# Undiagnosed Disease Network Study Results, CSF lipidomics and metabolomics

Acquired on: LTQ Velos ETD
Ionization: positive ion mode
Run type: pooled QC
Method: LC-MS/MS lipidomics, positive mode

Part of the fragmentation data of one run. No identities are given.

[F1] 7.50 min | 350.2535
TALL [over 50%]: [171.120]
MEDIUM [15 to 50%]: [115.094, 143.089]
SHORT [up to 15%]: [117.073, 133.105, 135.084, 144.121, 218.157, 350.255]

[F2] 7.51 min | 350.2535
TALL [over 50%]: [171.111, 218.106]
SHORT [up to 15%]: [115.077, 117.047, 143.071, 144.089, 159.093, 189.171, 332.213, 333.285]

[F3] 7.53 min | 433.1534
TALL [over 50%]: [335.132, 377.035]
MEDIUM [15 to 50%]: [279.066, 320.970]
SHORT [up to 15%]: [159.046, 215.122, 223.054, 244.985, 271.179, 401.343]

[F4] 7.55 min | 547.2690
TALL [over 50%]: [491.097, 529.276]
MEDIUM [15 to 50%]: [530.336]
SHORT [up to 15%]: [354.319, 457.370, 470.526, 487.155, 488.245, 489.271, 503.474]

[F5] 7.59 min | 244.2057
TALL [over 50%]: [226.265]
MEDIUM [15 to 50%]: [162.948, 227.184, 229.166]
SHORT [up to 15%]: [160.169, 170.167, 184.206, 198.162, 202.245, 212.221]

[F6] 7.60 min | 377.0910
TALL [over 50%]: [320.999]
MEDIUM [15 to 50%]: [279.035]
SHORT [up to 15%]: [159.120, 195.108, 215.104, 223.019, 244.996, 359.340]

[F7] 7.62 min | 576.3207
TALL [over 50%]: [349.107]
MEDIUM [15 to 50%]: [576.328]
SHORT [up to 15%]: [348.138, 491.154, 516.222, 517.256, 518.271, 557.397, 558.339, 559.328]

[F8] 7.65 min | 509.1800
TALL [over 50%]: [335.116, 453.095]
MEDIUM [15 to 50%]: [191.071, 192.094, 209.097, 210.104, 271.157, 462.560, 490.601, 491.576]

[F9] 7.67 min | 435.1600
TALL [over 50%]: [379.077]
MEDIUM [15 to 50%]: [280.110, 281.085, 322.011, 323.062, 337.198, 378.073, 417.382]
SHORT [up to 15%]: [279.161, 377.004]

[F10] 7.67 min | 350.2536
TALL [over 50%]: [171.120]
MEDIUM [15 to 50%]: [143.089]
SHORT [up to 15%]: [115.058, 115.094, 117.073, 133.104, 135.084, 144.120, 218.157, 350.254]

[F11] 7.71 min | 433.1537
TALL [over 50%]: [335.158, 377.043]
MEDIUM [15 to 50%]: [279.088, 320.972]
SHORT [up to 15%]: [159.193, 215.154, 223.003, 244.973, 271.185, 377.700]

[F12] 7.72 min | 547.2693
TALL [over 50%]: [529.398, 530.434]
MEDIUM [15 to 50%]: [489.164, 491.186, 503.360]
SHORT [up to 15%]: [462.294, 486.749, 487.422, 511.386, 528.340]

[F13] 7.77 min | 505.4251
TALL [over 50%]: [447.311]
SHORT [up to 15%]: [411.190, 445.284, 448.101, 449.279, 469.341, 473.357, 486.248, 487.323, 488.300]

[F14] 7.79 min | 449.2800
TALL [over 50%]: [179.112, 221.122, 239.133]
MEDIUM [15 to 50%]: [117.010, 146.112, 161.101, 205.149, 206.153, 207.154, 243.018]

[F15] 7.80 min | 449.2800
TALL [over 50%]: [416.415, 417.361]
MEDIUM [15 to 50%]: [221.119, 243.007, 431.266]
SHORT [up to 15%]: [239.090, 393.052, 402.377, 403.383, 415.331]

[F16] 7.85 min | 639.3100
TALL [over 50%]: [583.249]
MEDIUM [15 to 50%]: [527.187, 582.246, 639.312]
SHORT [up to 15%]: [337.024, 338.027, 393.087, 394.090, 395.092, 526.184]

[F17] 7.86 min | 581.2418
TALL [over 50%]: [337.024, 393.087, 525.182, 581.244]
MEDIUM [15 to 50%]: [469.119, 526.185]
SHORT [up to 15%]: [147.117, 239.047, 338.028, 394.091]

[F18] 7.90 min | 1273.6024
TALL [over 50%]: [581.243]
MEDIUM [15 to 50%]: [525.182, 637.306]
SHORT [up to 15%]: [111.085, 181.827, 337.022, 393.087, 495.118, 853.286, 860.909]

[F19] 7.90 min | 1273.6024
TALL [over 50%]: [637.282]
MEDIUM [15 to 50%]: [581.221]
SHORT [up to 15%]: [469.072, 525.164, 638.202]

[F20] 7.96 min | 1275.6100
TALL [over 50%]: [637.281, 638.262, 639.256]
MEDIUM [15 to 50%]: [581.197, 582.210, 583.199]
SHORT [up to 15%]: [469.135, 525.126, 526.127, 527.213]

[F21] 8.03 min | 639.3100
TALL [over 50%]: [583.249]
MEDIUM [15 to 50%]: [526.184, 527.187, 582.246]
SHORT [up to 15%]: [337.024, 338.027, 393.087, 394.090, 395.092, 639.311]

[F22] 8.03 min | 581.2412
TALL [over 50%]: [525.181, 581.243]
MEDIUM [15 to 50%]: [337.024, 393.087, 469.118]
SHORT [up to 15%]: [147.117, 189.164, 239.047, 295.110, 413.055]

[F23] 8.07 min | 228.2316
TALL [over 50%]: [88.089, 102.088]
MEDIUM [15 to 50%]: [130.164, 144.138, 186.212, 193.198]
SHORT [up to 15%]: [96.994, 142.047, 156.144, 209.227]

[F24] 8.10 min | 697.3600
TALL [over 50%]: [637.261]
MEDIUM [15 to 50%]: [625.736, 659.199]
SHORT [up to 15%]: [612.404, 626.432, 638.341, 639.621, 660.386, 688.405, 689.129]

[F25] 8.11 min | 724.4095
TALL [over 50%]: [706.512]
MEDIUM [15 to 50%]: [497.118, 639.356, 665.455, 707.590]
SHORT [up to 15%]: [638.379, 666.443, 680.683, 694.511, 705.797]

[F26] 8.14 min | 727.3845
TALL [over 50%]: [613.269, 669.332]
MEDIUM [15 to 50%]: [369.183, 557.209]
SHORT [up to 15%]: [283.110, 313.120, 370.183, 614.275, 670.338, 727.392]

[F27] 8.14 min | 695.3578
TALL [over 50%]: [610.229]
MEDIUM [15 to 50%]: [326.259, 622.591, 635.739, 637.359, 651.436, 677.548, 678.451]
SHORT [up to 15%]: [608.486, 614.090]

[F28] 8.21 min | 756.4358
TALL [over 50%]: [133.086, 613.269, 669.332]
MEDIUM [15 to 50%]: [177.112, 369.183]
SHORT [up to 15%]: [102.067, 117.091, 124.081, 525.151, 557.204]

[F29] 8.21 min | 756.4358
TALL [over 50%]: [669.374]
MEDIUM [15 to 50%]: [747.361]
SHORT [up to 15%]: [313.383, 357.396, 363.979, 635.213, 703.780, 738.198, 738.918, 748.087]

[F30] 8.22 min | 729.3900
TALL [over 50%]: [614.273, 670.337, 671.338]
MEDIUM [15 to 50%]: [369.182, 370.187, 558.211, 613.274, 615.277, 669.330]
SHORT [up to 15%]: [557.209]

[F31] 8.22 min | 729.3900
TALL [over 50%]: [670.294]
MEDIUM [15 to 50%]: [671.274]
SHORT [up to 15%]: [669.313]

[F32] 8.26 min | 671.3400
TALL [over 50%]: [369.183, 370.186, 614.273, 615.276, 671.339]
MEDIUM [15 to 50%]: [181.026, 314.124, 371.189, 558.210, 559.212]

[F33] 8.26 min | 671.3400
TALL [over 50%]: [614.372, 615.231]
SHORT [up to 15%]: [369.208, 370.224, 371.179, 557.216, 558.261, 559.251, 613.450, 615.930]

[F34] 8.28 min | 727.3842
TALL [over 50%]: [613.269, 669.332]
MEDIUM [15 to 50%]: [369.183]
SHORT [up to 15%]: [162.814, 226.283, 283.106, 517.823, 557.209, 585.623, 589.119]

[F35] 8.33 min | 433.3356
TALL [over 50%]: [163.117, 205.106, 206.112, 223.138]
MEDIUM [15 to 50%]: [162.111, 373.316]
SHORT [up to 15%]: [191.112, 192.096, 204.099, 372.310]

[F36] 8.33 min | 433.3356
TALL [over 50%]: [223.141, 401.291]
MEDIUM [15 to 50%]: [373.350, 400.344]
SHORT [up to 15%]: [163.152, 205.148, 206.128, 372.331, 414.354, 415.328]

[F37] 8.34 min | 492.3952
TALL [over 50%]: [433.361, 434.381]
MEDIUM [15 to 50%]: [435.233, 447.466, 474.370]
SHORT [up to 15%]: [369.925, 432.421, 435.913, 459.234, 475.292]

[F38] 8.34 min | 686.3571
TALL [over 50%]: [468.143]
MEDIUM [15 to 50%]: [163.964, 249.974, 571.399]
SHORT [up to 15%]: [104.019, 204.193, 339.025, 382.131, 506.402, 646.004]

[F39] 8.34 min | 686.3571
TALL [over 50%]: [669.317]
MEDIUM [15 to 50%]: [468.065]
SHORT [up to 15%]: [249.990, 469.246, 571.451, 612.334, 626.225, 627.320, 628.408, 668.235]

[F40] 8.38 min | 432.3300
TALL [over 50%]: [222.119, 400.295]
MEDIUM [15 to 50%]: [205.106, 372.309, 414.343]
SHORT [up to 15%]: [166.095, 204.126, 371.344, 399.395, 413.342]

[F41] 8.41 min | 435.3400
TALL [over 50%]: [206.110, 207.115]
MEDIUM [15 to 50%]: [163.117, 164.121, 205.105, 208.118, 224.143, 225.146, 375.324]
SHORT [up to 15%]: [223.138]

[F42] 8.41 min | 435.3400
TALL [over 50%]: [224.136, 225.100, 402.297, 403.287]
MEDIUM [15 to 50%]: [206.096, 207.102, 223.121, 375.279, 416.337, 417.303]

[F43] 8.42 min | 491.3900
TALL [over 50%]: [221.121, 371.163]
MEDIUM [15 to 50%]: [116.041, 164.921, 189.074, 202.946, 235.156, 281.145, 382.038, 489.748]

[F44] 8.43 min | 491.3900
TALL [over 50%]: [431.272, 459.427, 473.311]
MEDIUM [15 to 50%]: [281.297, 283.301, 371.187, 432.389, 433.287, 435.205, 483.040]

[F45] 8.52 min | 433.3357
TALL [over 50%]: [223.136, 401.290]
MEDIUM [15 to 50%]: [400.355, 415.359]
SHORT [up to 15%]: [166.061, 167.089, 205.078, 206.070, 373.299, 414.362]

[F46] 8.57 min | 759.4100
TALL [over 50%]: [283.264, 401.209]
MEDIUM [15 to 50%]: [284.267, 701.359]
SHORT [up to 15%]: [133.086, 189.031, 241.062, 245.094, 301.156, 371.200]

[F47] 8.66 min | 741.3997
TALL [over 50%]: [219.174, 220.178, 522.337]
MEDIUM [15 to 50%]: [170.056, 303.166, 304.170, 521.333]
SHORT [up to 15%]: [523.338, 627.286, 683.347]

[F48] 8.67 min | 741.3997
TALL [over 50%]: [522.287, 683.277]
MEDIUM [15 to 50%]: [219.117, 521.304, 523.308]
SHORT [up to 15%]: [220.201, 303.100, 304.216, 722.570, 723.441]

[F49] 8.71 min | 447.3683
TALL [over 50%]: [149.024]
MEDIUM [15 to 50%]: [150.027, 203.082, 249.287]
SHORT [up to 15%]: [126.119]

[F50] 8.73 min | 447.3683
TALL [over 50%]: [141.051, 142.072, 289.022, 290.097]
MEDIUM [15 to 50%]: [85.062, 99.111, 307.136, 308.142, 430.312, 447.365]

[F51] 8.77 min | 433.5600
TALL [over 50%]: [133.083]
SHORT [up to 15%]: [90.055, 91.061, 114.066, 133.108, 147.118, 244.998, 321.029, 377.092]

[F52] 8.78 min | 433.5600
TALL [over 50%]: [133.072]
MEDIUM [15 to 50%]: [377.107]
SHORT [up to 15%]: [114.058, 223.076, 245.096, 279.107, 321.005, 335.206, 401.319, 414.651]

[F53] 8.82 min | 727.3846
TALL [over 50%]: [669.352]
MEDIUM [15 to 50%]: [642.048, 667.406, 670.164, 691.318, 695.546, 701.803, 709.463, 710.521]
SHORT [up to 15%]: [671.340]

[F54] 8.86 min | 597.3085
TALL [over 50%]: [455.163, 579.568]
MEDIUM [15 to 50%]: [537.312, 578.748, 580.499]
SHORT [up to 15%]: [512.370, 536.285, 538.870, 539.745, 541.456]

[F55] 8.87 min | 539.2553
TALL [over 50%]: [483.143]
MEDIUM [15 to 50%]: [159.059, 174.997, 231.049, 253.109]
SHORT [up to 15%]: [131.040, 141.134, 144.025, 145.083, 287.103]

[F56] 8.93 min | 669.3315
TALL [over 50%]: [369.183, 557.207, 613.269]
MEDIUM [15 to 50%]: [181.026, 313.120, 669.332]
SHORT [up to 15%]: [245.094, 283.110, 383.198, 501.144]

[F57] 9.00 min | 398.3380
TALL [over 50%]: [132.069, 309.292]
SHORT [up to 15%]: [90.068, 114.094, 133.049, 284.319, 338.214, 352.338, 380.327]

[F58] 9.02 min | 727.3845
TALL [over 50%]: [669.432, 709.343]
MEDIUM [15 to 50%]: [641.968, 643.223, 667.468, 668.619, 691.258]
SHORT [up to 15%]: [645.090, 654.324, 710.161]

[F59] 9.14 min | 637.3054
TALL [over 50%]: [353.188, 581.237]
MEDIUM [15 to 50%]: [393.087, 525.176]
SHORT [up to 15%]: [165.031, 241.063, 297.125, 337.024, 469.117, 525.242]

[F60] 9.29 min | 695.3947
TALL [over 50%]: [637.342]
MEDIUM [15 to 50%]: [353.188, 581.280]
SHORT [up to 15%]: [219.173, 297.126, 417.192, 454.547, 525.214, 613.406, 695.393]

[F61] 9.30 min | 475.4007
TALL [over 50%]: [205.149]
MEDIUM [15 to 50%]: [131.112, 132.096, 146.112]
SHORT [up to 15%]: [163.138, 237.175, 238.253, 296.259, 397.335, 443.379]

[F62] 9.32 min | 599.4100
TALL [over 50%]: [219.175, 220.178]
MEDIUM [15 to 50%]: [133.086, 221.181]
SHORT [up to 15%]: [134.090, 163.112, 177.112, 360.929, 543.192, 593.631]

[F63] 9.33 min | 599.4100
TALL [over 50%]: [219.134, 220.140, 582.328]
MEDIUM [15 to 50%]: [221.133, 581.457]
SHORT [up to 15%]: [204.166, 525.286, 526.305, 543.173, 580.378]

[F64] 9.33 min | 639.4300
TALL [over 50%]: [354.191, 355.194, 583.291]
MEDIUM [15 to 50%]: [165.031, 353.188, 527.235, 582.289]
SHORT [up to 15%]: [363.172, 526.226, 527.171]

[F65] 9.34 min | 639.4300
TALL [over 50%]: [583.264]
MEDIUM [15 to 50%]: [582.313]
SHORT [up to 15%]: [353.179, 354.177, 355.265, 526.219, 527.217, 581.456, 584.168, 621.551]

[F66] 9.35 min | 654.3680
TALL [over 50%]: [637.297]
SHORT [up to 15%]: [399.165, 436.201, 569.101, 569.950, 594.429, 596.268, 598.371, 618.281, 636.140]

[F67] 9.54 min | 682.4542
TALL [over 50%]: [597.053, 627.388, 637.345, 673.454]
MEDIUM [15 to 50%]: [622.198, 623.287, 624.323, 625.187, 626.287, 663.789]

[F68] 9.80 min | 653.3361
TALL [over 50%]: [369.183]
MEDIUM [15 to 50%]: [181.026, 447.170]
SHORT [up to 15%]: [147.117, 267.151, 541.159, 597.217, 597.272, 621.311, 653.344]

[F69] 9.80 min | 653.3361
TALL [over 50%]: [369.202]
MEDIUM [15 to 50%]: [447.173, 597.251]
SHORT [up to 15%]: [391.064, 541.183, 621.366]

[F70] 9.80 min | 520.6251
TALL [over 50%]: [309.279]
MEDIUM [15 to 50%]: [143.081, 145.072]
SHORT [up to 15%]: [124.050, 271.962, 352.108, 376.996, 390.193, 462.497, 468.126]

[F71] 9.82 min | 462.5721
TALL [over 50%]: [145.051, 430.511, 445.516]
MEDIUM [15 to 50%]: [143.073, 444.703]
SHORT [up to 15%]: [144.095, 146.035, 162.107, 431.185, 443.940]

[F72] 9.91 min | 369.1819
TALL [over 50%]: [180.997]
MEDIUM [15 to 50%]: [309.205]
SHORT [up to 15%]: [147.195, 151.098, 189.220, 281.174, 310.171, 313.139, 327.294, 351.180]

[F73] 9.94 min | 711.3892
TALL [over 50%]: [653.332]
SHORT [up to 15%]: [369.126, 447.130, 597.239, 652.719]

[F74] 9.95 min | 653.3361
TALL [over 50%]: [369.183]
MEDIUM [15 to 50%]: [181.026, 447.170]
SHORT [up to 15%]: [147.117, 267.151, 311.141, 353.187, 597.273, 621.310, 653.337]

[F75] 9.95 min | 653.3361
TALL [over 50%]: [369.127]
MEDIUM [15 to 50%]: [447.145, 597.175]
SHORT [up to 15%]: [391.190, 621.358, 653.337]

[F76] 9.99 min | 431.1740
TALL [over 50%]: [161.039, 375.097]
MEDIUM [15 to 50%]: [179.055, 225.026, 319.054, 335.201]
SHORT [up to 15%]: [242.995, 279.098, 311.144, 413.205]

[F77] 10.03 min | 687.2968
TALL [over 50%]: [387.149, 575.173, 631.236]
MEDIUM [15 to 50%]: [198.993, 331.087, 687.299]
SHORT [up to 15%]: [147.117, 239.047, 275.024, 519.111]

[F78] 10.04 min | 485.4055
TALL [over 50%]: [185.114]
MEDIUM [15 to 50%]: [125.093]
SHORT [up to 15%]: [144.065, 167.082]

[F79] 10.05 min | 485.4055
TALL [over 50%]: [427.335]
SHORT [up to 15%]: [185.167, 425.479, 467.463]

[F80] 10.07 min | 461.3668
TALL [over 50%]: [163.117, 205.106, 206.111, 223.138]
MEDIUM [15 to 50%]: [162.111, 401.347]
SHORT [up to 15%]: [164.101, 191.112, 204.099, 400.341]

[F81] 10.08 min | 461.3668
TALL [over 50%]: [223.169, 429.349]
MEDIUM [15 to 50%]: [205.145, 206.135, 401.375, 428.411, 443.372]
SHORT [up to 15%]: [163.148, 400.348, 442.386]

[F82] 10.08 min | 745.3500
TALL [over 50%]: [687.219]
MEDIUM [15 to 50%]: [727.486]
SHORT [up to 15%]: [503.393, 659.577, 660.273, 684.392, 685.375, 688.419, 726.344, 728.477]

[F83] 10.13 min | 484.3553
TALL [over 50%]: [466.406]

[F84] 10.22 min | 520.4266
TALL [over 50%]: [503.311]
MEDIUM [15 to 50%]: [434.978, 461.319, 462.375, 484.025, 502.407]
SHORT [up to 15%]: [362.439, 460.466, 477.943, 515.381]

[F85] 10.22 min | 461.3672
TALL [over 50%]: [163.117, 205.106, 206.112, 223.138]
MEDIUM [15 to 50%]: [162.111, 401.347]
SHORT [up to 15%]: [163.095, 191.112, 204.099, 400.340]

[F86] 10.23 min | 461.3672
TALL [over 50%]: [223.117, 429.311]
MEDIUM [15 to 50%]: [205.090, 206.103, 401.337, 428.332, 443.419]
SHORT [up to 15%]: [222.251, 400.359, 442.389]

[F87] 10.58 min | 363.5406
TALL [over 50%]: [90.126, 307.131]
MEDIUM [15 to 50%]: [204.941, 287.027, 306.126]

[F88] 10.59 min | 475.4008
TALL [over 50%]: [363.192]
MEDIUM [15 to 50%]: [163.117, 205.105, 206.111, 223.138, 362.188, 419.254]
SHORT [up to 15%]: [162.110, 357.147, 418.254]

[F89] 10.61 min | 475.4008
TALL [over 50%]: [419.246]
MEDIUM [15 to 50%]: [223.152, 418.249, 443.332, 457.408]
SHORT [up to 15%]: [363.137, 415.293, 417.286, 442.438, 456.405]

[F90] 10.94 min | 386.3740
TALL [over 50%]: [326.077, 368.169]
MEDIUM [15 to 50%]: [300.935, 327.076, 328.067, 331.123, 350.200, 369.185]
SHORT [up to 15%]: [328.923, 345.178]

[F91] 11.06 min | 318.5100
TALL [over 50%]: [111.153, 127.151]
SHORT [up to 15%]: [134.145, 154.140, 174.188, 254.728, 315.811]

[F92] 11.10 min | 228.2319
TALL [over 50%]: [100.105, 175.133, 193.236, 210.195, 211.181]
MEDIUM [15 to 50%]: [88.071, 116.117, 167.181, 168.070, 186.186]

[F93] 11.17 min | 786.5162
TALL [over 50%]: [435.251, 748.432, 750.439]
MEDIUM [15 to 50%]: [107.967, 120.966, 374.207, 413.269, 533.231, 558.289, 721.406]

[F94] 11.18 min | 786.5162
TALL [over 50%]: [533.197, 748.497]
MEDIUM [15 to 50%]: [374.186, 700.994, 704.038, 705.050, 728.724, 750.500, 769.460]
SHORT [up to 15%]: [568.358]

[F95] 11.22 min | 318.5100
TALL [over 50%]: [127.111]
MEDIUM [15 to 50%]: [106.145, 108.121]
SHORT [up to 15%]: [144.126, 169.054, 212.231, 234.183, 254.896, 264.751, 315.847]

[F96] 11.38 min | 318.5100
TALL [over 50%]: [111.149]
MEDIUM [15 to 50%]: [94.127]
SHORT [up to 15%]: [106.145, 121.119, 124.157, 137.168, 156.183, 161.122, 234.101, 300.170]

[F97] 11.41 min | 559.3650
TALL [over 50%]: [503.270, 540.728, 541.481, 542.436]
MEDIUM [15 to 50%]: [240.993, 398.422, 459.861, 501.377, 522.984]
SHORT [up to 15%]: [309.314]

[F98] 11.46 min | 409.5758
TALL [over 50%]: [109.116]
SHORT [up to 15%]: [108.134, 110.114, 378.203]

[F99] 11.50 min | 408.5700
TALL [over 50%]: [108.075, 109.070]
SHORT [up to 15%]: [107.080, 110.120, 377.170]

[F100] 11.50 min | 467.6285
TALL [over 50%]: [95.085, 109.102, 183.017]
MEDIUM [15 to 50%]: [150.091, 152.143, 202.194, 280.971, 306.280, 389.169, 430.039]
